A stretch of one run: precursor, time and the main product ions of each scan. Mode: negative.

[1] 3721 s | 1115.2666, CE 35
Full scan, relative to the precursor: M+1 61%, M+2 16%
(514.4174, 82)
(658.9773, 115)
(660.0570, 168)
(686.3691, 24)
(703.4404, 25)
(769.4854, 43)
(968.5457, 124)
(969.4393, 59)
(996.4165, 207)
(997.6534, 151)
(1010.2050, 37)
(1026.1964, 43)
(1027.8315, 267)
(1028.5327, 1000)
(1029.4636, 391)
(1030.3885, 50)
(1037.6223, 21)
(1052.2853, 26)
(1054.7659, 131)
(1055.4274, 204)
(1056.2601, 60)
(1071.3942, 164)
(1072.2228, 208)
(1086.6313, 33)
(1093.9501, 35)
(1097.6990, 27)

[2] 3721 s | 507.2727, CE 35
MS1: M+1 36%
(153.0900, 31)
(279.1980, 1000)
(415.3853, 64)
(461.0720, 25)

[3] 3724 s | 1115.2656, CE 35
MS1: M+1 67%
(353.3764, 57)
(367.9551, 67)
(587.5947, 48)
(623.3047, 37)
(865.2406, 32)
(934.5042, 45)
(936.4432, 53)
(954.6899, 43)
(968.5679, 134)
(969.2487, 80)
(979.8639, 57)
(984.8544, 33)
(994.5698, 65)
(996.8311, 122)
(997.4314, 159)
(1027.5784, 141)
(1028.3260, 1000)
(1029.3931, 181)
(1055.4617, 201)
(1071.7532, 491)
(1083.3185, 50)
(1085.9846, 21)
(1098.3120, 41)
(1099.3781, 39)

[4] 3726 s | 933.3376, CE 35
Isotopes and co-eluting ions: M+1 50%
(295.2379, 28)
(299.2895, 31)
(312.1400, 28)
(337.1565, 50)
(415.2815, 176)
(433.1232, 57)
(485.4310, 37)
(499.2639, 95)
(559.9583, 21)
(563.2433, 96)
(639.3910, 26)
(717.9732, 30)
(734.0146, 104)
(739.2190, 31)
(755.1532, 31)
(757.2375, 145)
(799.1873, 1000)
(804.8848, 27)
(813.4756, 27)
(871.3604, 42)
(872.8819, 32)
(887.5427, 38)
(889.2443, 558)
(891.2446, 21)
(899.9844, 27)
(905.9703, 26)
(909.9933, 88)
(915.3045, 98)

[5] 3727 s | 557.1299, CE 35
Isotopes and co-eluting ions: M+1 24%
(350.2341, 21)
(471.2648, 23)
(511.6602, 38)
(513.1949, 480)
(514.1762, 1000)
(535.7120, 27)
(539.1609, 28)
(540.1784, 93)

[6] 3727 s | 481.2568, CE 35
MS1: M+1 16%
(152.9206, 53)
(227.1501, 39)
(245.0717, 1000)
(253.1724, 125)
(280.9774, 35)
(409.3977, 22)
(435.1124, 35)
(437.0366, 82)
(463.3995, 40)

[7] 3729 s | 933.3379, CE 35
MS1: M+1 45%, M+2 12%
(272.1227, 26)
(397.2416, 61)
(415.1111, 172)
(433.2960, 120)
(499.1395, 233)
(563.3654, 32)
(597.6407, 38)
(623.2946, 52)
(757.3549, 189)
(781.5331, 21)
(787.2307, 21)
(799.2168, 490)
(845.0164, 23)
(889.2995, 1000)

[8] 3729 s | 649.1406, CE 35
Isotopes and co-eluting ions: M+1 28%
(300.3489, 30)
(309.8475, 23)
(341.1470, 36)
(360.0602, 21)
(362.2250, 21)
(400.2270, 25)
(414.3248, 51)
(416.4270, 26)
(489.3871, 22)
(503.2241, 52)
(504.3021, 38)
(544.2912, 53)
(548.4620, 26)
(565.1326, 24)
(588.3860, 47)
(590.5865, 76)
(591.9325, 37)
(603.5742, 79)
(604.2003, 34)
(605.1862, 95)
(606.2147, 1000)
(616.4737, 31)
(620.2975, 21)
(627.8461, 38)
(631.2946, 42)
(632.3531, 71)
(632.9917, 31)

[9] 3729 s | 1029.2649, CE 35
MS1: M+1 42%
(291.0103, 52)
(482.3196, 21)
(544.9242, 65)
(563.0059, 26)
(563.9509, 39)
(589.4985, 83)
(605.3124, 29)
(659.2400, 44)
(747.6827, 38)
(779.5872, 21)
(821.9122, 50)
(844.5594, 113)
(864.9727, 40)
(886.3116, 70)
(923.8931, 48)
(942.5475, 125)
(944.0245, 30)
(964.4500, 86)
(986.2426, 1000)
(997.5940, 33)
(1009.6777, 61)
(1011.8528, 29)

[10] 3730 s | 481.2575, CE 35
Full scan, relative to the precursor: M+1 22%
(153.0379, 136)
(227.0411, 35)
(245.1213, 1000)
(253.2714, 191)
(435.1631, 36)
(437.2719, 44)
(444.9590, 48)
(458.8319, 21)
(463.2857, 25)

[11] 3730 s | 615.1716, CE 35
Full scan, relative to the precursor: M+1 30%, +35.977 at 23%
(187.0598, 44)
(305.1545, 90)
(307.1170, 246)
(325.0256, 49)
(349.2076, 140)
(425.0464, 80)
(427.2320, 475)
(435.5109, 48)
(451.1036, 157)
(453.3001, 76)
(468.7044, 125)
(469.3160, 962)
(471.1819, 1000)
(509.3190, 283)
(513.0611, 123)
(527.3309, 94)
(543.2381, 81)
(553.1531, 364)
(555.0002, 53)
(563.9584, 201)
(569.5743, 150)
(571.2535, 298)
(576.9869, 50)
(579.2982, 44)
(585.0741, 95)
(593.5166, 177)
(595.9813, 46)
(597.2852, 543)

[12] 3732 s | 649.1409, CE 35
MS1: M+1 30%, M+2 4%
(443.4875, 25)
(477.9108, 56)
(481.3764, 21)
(503.3670, 29)
(507.1211, 57)
(508.3184, 48)
(521.3727, 34)
(529.2910, 29)
(563.5971, 104)
(577.3521, 23)
(588.1085, 29)
(595.2103, 25)
(603.3881, 60)
(604.1453, 137)
(605.5455, 231)
(606.3036, 1000)
(623.6082, 26)
(631.0471, 75)
(632.1716, 160)
(636.1658, 34)

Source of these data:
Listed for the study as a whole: Petroselinum crispum, blank sample
Acquired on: LTQ-FT (Thermo Fisher Scientific)
Sample: organism: Petroselinum crispum; treatment: greenhouse grown, 34S labeled; tissue: shoot; cultivar: Paramount
Study: LC-MS analysis of parsley
